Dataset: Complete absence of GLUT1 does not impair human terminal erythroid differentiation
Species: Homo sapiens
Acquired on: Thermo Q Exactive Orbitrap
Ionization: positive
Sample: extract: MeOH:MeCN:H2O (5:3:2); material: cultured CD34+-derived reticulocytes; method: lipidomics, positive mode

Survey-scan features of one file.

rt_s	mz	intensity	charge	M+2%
202	601.487	6.1e4	1	-
202	132.144	1.8e4	-	-
204	500.129	3.1e4	-	-
204	309.206	2.0e4	-	-
204	263.237	1.9e4	-	-
205	982.278	6.2e4	-	-
205	341.305	6.1e4	-	-
205	981.278	6.0e4	-	-
205	980.277	5.8e4	-	-
205	236.073	3.3e4	-	-
206	757.648	1.2e5	-	-
206	442.228	6.9e4	-	-
206	199.039	2.0e4	-	-
208	400.181	1.3e5	-	-
208	450.248	2.6e4	-	-
208	423.178	2.2e4	-	-
208	163.148	2.2e4	-	-
209	457.137	3.8e4	-	-
210	415.152	1.1e5	1	-
210	423.214	9.9e4	1	-
210	453.224	3.5e4	-	-
210	128.107	2.0e4	-	-
212	660.614	6.9e4	1	-
212	490.228	5.2e4	-	-
212	379.130	3.8e4	-	-
212	224.026	2.5e4	-	-
213	483.272	1.1e5	-	-
214	363.156	4.7e4	-	-
214	430.244	2.2e4	-	-
214	271.190	1.9e4	-	-
214	251.970	1.9e4	-	-
215	489.225	1.5e5	-	-
215	727.681	6.0e4	1	-
215	471.214	4.3e4	-	-
215	675.632	3.7e4	-	-
215	704.579	2.5e4	-	-
215	398.145	2.0e4	-	-
217	674.629	5.0e4	-	-
217	186.995	2.8e4	-	-
218	804.711	2.2e4	-	-
